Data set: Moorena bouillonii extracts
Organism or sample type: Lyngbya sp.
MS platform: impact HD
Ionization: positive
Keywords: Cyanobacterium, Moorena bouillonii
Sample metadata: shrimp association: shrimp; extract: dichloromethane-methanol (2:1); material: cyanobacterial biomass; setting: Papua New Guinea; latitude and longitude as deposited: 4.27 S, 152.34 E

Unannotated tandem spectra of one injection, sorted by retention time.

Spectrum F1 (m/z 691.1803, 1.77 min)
BEGIN PEAKS
86.0655 : 124;
180.0281 : 114;
182.0075 : 107;
193.0249 : 143;
198.0403 : 1000;
199.0425 : 111;
200.0201 : 262;
211.0366 : 819;
215.0680 : 964;
216.0707 : 104;
239.0338 : 396;
435.1107 : 151;
453.1244 : 258;
691.1796 : 217
END PEAKS

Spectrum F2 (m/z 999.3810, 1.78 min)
BEGIN PEAKS
677.1855 : 333;
678.1885 : 112;
679.1838 : 141;
680.1860 : 39;
713.1626 : 1000;
714.1657 : 350;
715.1603 : 726;
716.1630 : 217;
717.1586 : 125
END PEAKS

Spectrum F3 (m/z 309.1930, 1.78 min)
BEGIN PEAKS
81.0383 : 62;
95.0561 : 98;
109.0727 : 60;
168.1177 : 147;
182.1350 : 70;
212.1474 : 52;
233.1739 : 87;
235.1149 : 547;
236.1169 : 71;
250.2022 : 548;
251.2052 : 97;
268.2137 : 1000;
269.2172 : 135;
307.1459 : 53
END PEAKS

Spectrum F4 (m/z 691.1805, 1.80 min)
BEGIN PEAKS
86.0654 : 132;
180.0282 : 116;
182.0075 : 106;
193.0250 : 152;
198.0402 : 1000;
199.0424 : 118;
200.0200 : 260;
211.0366 : 848;
215.0682 : 983;
216.0710 : 102;
239.0337 : 412;
435.1106 : 153;
453.1248 : 269;
691.1803 : 213
END PEAKS

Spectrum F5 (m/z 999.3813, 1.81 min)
BEGIN PEAKS
677.1860 : 343;
678.1889 : 116;
679.1843 : 141;
680.1868 : 41;
713.1628 : 1000;
714.1660 : 352;
715.1607 : 731;
716.1630 : 216;
717.1584 : 124
END PEAKS

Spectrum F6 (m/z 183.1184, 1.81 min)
BEGIN PEAKS
67.0201 : 250;
69.0364 : 72;
77.0057 : 70;
79.0219 : 589;
81.0378 : 1000;
85.0330 : 132;
91.0234 : 408;
93.0395 : 243;
95.0557 : 433;
105.0416 : 462;
107.0583 : 72;
119.0590 : 334;
121.0755 : 121;
147.0929 : 140
END PEAKS

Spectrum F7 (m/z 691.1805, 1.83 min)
BEGIN PEAKS
86.0653 : 115;
193.0248 : 141;
198.0402 : 951;
199.0423 : 111;
200.0200 : 246;
211.0366 : 807;
215.0681 : 1000;
216.0709 : 100;
239.0336 : 414;
435.1106 : 156;
449.1015 : 88;
453.1249 : 281;
455.1297 : 89;
691.1801 : 224
END PEAKS

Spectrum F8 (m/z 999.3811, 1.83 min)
BEGIN PEAKS
677.1859 : 359;
678.1888 : 122;
679.1844 : 149;
680.1862 : 42;
713.1627 : 1000;
714.1658 : 355;
715.1606 : 748;
716.1635 : 227;
717.1589 : 130
END PEAKS

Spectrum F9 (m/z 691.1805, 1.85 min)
BEGIN PEAKS
86.0654 : 131;
180.0281 : 106;
182.0078 : 104;
193.0249 : 146;
198.0402 : 1000;
199.0425 : 118;
200.0199 : 263;
211.0365 : 830;
215.0682 : 971;
216.0710 : 100;
239.0337 : 409;
435.1108 : 149;
453.1243 : 261;
691.1798 : 203
END PEAKS

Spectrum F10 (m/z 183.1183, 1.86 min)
BEGIN PEAKS
67.0197 : 200;
79.0219 : 414;
81.0384 : 1000;
82.0417 : 84;
85.0332 : 151;
91.0247 : 561;
93.0402 : 329;
95.0559 : 668;
97.0352 : 96;
105.0417 : 408;
119.0588 : 392;
123.0547 : 72;
123.0925 : 122;
147.0936 : 97
END PEAKS

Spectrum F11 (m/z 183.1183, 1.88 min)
BEGIN PEAKS
67.0208 : 268;
79.0223 : 530;
81.0383 : 1000;
82.0419 : 96;
85.0348 : 154;
91.0239 : 564;
93.0401 : 288;
95.0193 : 85;
95.0554 : 476;
105.0418 : 372;
119.0588 : 344;
121.0740 : 141;
123.0898 : 90;
147.0933 : 132
END PEAKS

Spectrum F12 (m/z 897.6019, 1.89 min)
BEGIN PEAKS
211.0467 : 107;
229.0589 : 250;
239.0804 : 174;
247.0710 : 348;
257.0923 : 393;
275.1040 : 680;
276.1077 : 92;
307.1472 : 257;
308.1510 : 52;
325.1590 : 827;
326.1627 : 143;
343.1706 : 1000;
344.1740 : 184;
361.1806 : 68
END PEAKS

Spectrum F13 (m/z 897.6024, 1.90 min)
BEGIN PEAKS
211.0473 : 131;
229.0594 : 279;
239.0803 : 143;
247.0712 : 400;
257.0929 : 375;
261.0877 : 65;
275.1042 : 651;
276.1075 : 80;
307.1477 : 262;
325.1593 : 860;
326.1633 : 151;
343.1706 : 1000;
344.1743 : 195;
361.1824 : 66
END PEAKS

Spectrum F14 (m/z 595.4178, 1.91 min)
BEGIN PEAKS
149.0709 : 163;
207.0816 : 229;
235.1152 : 762;
236.1187 : 102;
291.1817 : 58;
309.1929 : 1000;
310.1964 : 169;
325.1596 : 46;
343.1704 : 48
END PEAKS

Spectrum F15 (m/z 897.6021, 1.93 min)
BEGIN PEAKS
211.0475 : 198;
229.0592 : 472;
239.0804 : 63;
247.0711 : 675;
248.0749 : 71;
257.0929 : 178;
275.1041 : 285;
307.1474 : 291;
325.1591 : 868;
326.1617 : 147;
343.1706 : 1000;
344.1740 : 185;
361.1822 : 65;
479.2638 : 62
END PEAKS

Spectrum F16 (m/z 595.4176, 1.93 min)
BEGIN PEAKS
149.0708 : 206;
167.0826 : 33;
207.0818 : 566;
208.0853 : 62;
235.1152 : 314;
236.1191 : 45;
247.0707 : 32;
291.1813 : 59;
309.1932 : 1000;
310.1967 : 182;
325.1584 : 45;
343.1702 : 50
END PEAKS

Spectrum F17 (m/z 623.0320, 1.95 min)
BEGIN PEAKS
289.9316 : 45;
331.9442 : 99;
351.9518 : 71;
393.9635 : 168;
413.9714 : 113;
415.9671 : 119;
455.9830 : 149;
457.9808 : 45;
475.9901 : 173;
477.9858 : 309;
540.0042 : 808;
541.0060 : 84;
558.0154 : 257;
623.0317 : 1000
END PEAKS

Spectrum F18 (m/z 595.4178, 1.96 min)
BEGIN PEAKS
149.0709 : 220;
166.0753 : 32;
167.0830 : 39;
207.0818 : 992;
208.0853 : 116;
235.1150 : 73;
247.0708 : 37;
291.1815 : 62;
309.1932 : 1000;
310.1965 : 189;
325.1589 : 39;
343.1700 : 44
END PEAKS

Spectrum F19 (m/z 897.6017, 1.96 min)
BEGIN PEAKS
211.0472 : 291;
229.0595 : 623;
230.0629 : 63;
247.0711 : 872;
248.0746 : 85;
307.1473 : 321;
325.1590 : 881;
326.1624 : 152;
331.1753 : 80;
343.1705 : 1000;
344.1739 : 174;
361.1815 : 68;
383.1667 : 79;
479.2643 : 79
END PEAKS

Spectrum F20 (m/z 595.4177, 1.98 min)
BEGIN PEAKS
149.0708 : 208;
167.0827 : 36;
207.0818 : 1000;
208.0853 : 111;
247.0710 : 36;
291.1813 : 54;
309.1932 : 940;
310.1966 : 164;
325.1587 : 38;
343.1703 : 49
END PEAKS

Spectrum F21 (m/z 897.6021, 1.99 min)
BEGIN PEAKS
211.0470 : 268;
229.0592 : 615;
230.0629 : 50;
247.0709 : 872;
248.0746 : 88;
307.1475 : 300;
325.1591 : 862;
326.1625 : 143;
331.1758 : 78;
343.1704 : 1000;
344.1738 : 181;
361.1817 : 56;
383.1673 : 75;
479.2633 : 83
END PEAKS

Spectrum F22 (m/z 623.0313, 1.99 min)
BEGIN PEAKS
289.9325 : 50;
331.9449 : 88;
351.9514 : 68;
393.9643 : 180;
413.9716 : 109;
415.9675 : 102;
455.9835 : 146;
457.9783 : 53;
475.9897 : 184;
477.9863 : 314;
540.0046 : 801;
541.0067 : 94;
558.0153 : 266;
623.0314 : 1000
END PEAKS

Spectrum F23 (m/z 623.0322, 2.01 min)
BEGIN PEAKS
289.9314 : 54;
331.9446 : 106;
351.9519 : 70;
393.9640 : 185;
413.9706 : 112;
415.9667 : 118;
455.9834 : 159;
457.9796 : 55;
475.9904 : 182;
477.9852 : 320;
540.0042 : 838;
541.0068 : 93;
558.0148 : 263;
623.0316 : 1000
END PEAKS

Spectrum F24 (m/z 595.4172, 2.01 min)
BEGIN PEAKS
149.0709 : 80;
207.0818 : 1000;
208.0851 : 115;
291.1816 : 38;
309.1931 : 719;
310.1968 : 125;
325.1587 : 35;
343.1701 : 44
END PEAKS

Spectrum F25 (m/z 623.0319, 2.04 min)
BEGIN PEAKS
289.9314 : 67;
331.9445 : 104;
351.9516 : 74;
393.9642 : 192;
413.9712 : 127;
415.9670 : 129;
455.9827 : 186;
457.9780 : 62;
475.9897 : 194;
477.9855 : 357;
540.0039 : 861;
541.0066 : 101;
558.0154 : 282;
623.0316 : 1000
END PEAKS

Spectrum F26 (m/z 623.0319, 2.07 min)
BEGIN PEAKS
289.9315 : 45;
331.9443 : 94;
351.9529 : 65;
393.9634 : 169;
413.9711 : 105;
415.9662 : 107;
455.9821 : 153;
457.9805 : 40;
475.9903 : 169;
477.9855 : 281;
540.0039 : 799;
541.0069 : 78;
558.0153 : 260;
623.0311 : 1000
END PEAKS

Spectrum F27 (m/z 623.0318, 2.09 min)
BEGIN PEAKS
289.9303 : 53;
331.9439 : 103;
351.9520 : 79;
393.9641 : 190;
413.9713 : 115;
415.9672 : 126;
455.9836 : 170;
457.9790 : 55;
475.9908 : 179;
477.9856 : 312;
540.0039 : 825;
541.0070 : 91;
558.0153 : 273;
623.0315 : 1000
END PEAKS

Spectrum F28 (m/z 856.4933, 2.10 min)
BEGIN PEAKS
213.1429 : 47;
244.1191 : 49;
272.1155 : 101;
292.0893 : 39;
325.2394 : 104;
357.1729 : 1000;
358.1765 : 244;
405.1415 : 394;
406.1444 : 111;
452.3441 : 319;
453.3479 : 94;
484.2773 : 239;
485.2813 : 73;
532.2453 : 89
END PEAKS

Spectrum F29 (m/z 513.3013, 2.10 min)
BEGIN PEAKS
164.0464 : 8;
166.0631 : 52;
182.0577 : 12;
203.0369 : 12;
207.0828 : 9;
238.0898 : 215;
239.0919 : 21;
422.2025 : 27;
424.2033 : 9;
440.2125 : 7;
476.1891 : 13;
478.1863 : 13;
513.3007 : 1000
END PEAKS

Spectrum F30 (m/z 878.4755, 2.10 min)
BEGIN PEAKS
325.1577 : 31;
343.1712 : 40;
609.2720 : 48;
621.3264 : 52;
622.3276 : 23;
724.3373 : 30;
725.3404 : 19;
775.4645 : 414;
776.4670 : 203;
777.4698 : 56;
830.5052 : 60;
831.5037 : 29;
832.4949 : 33;
878.4742 : 1000
END PEAKS
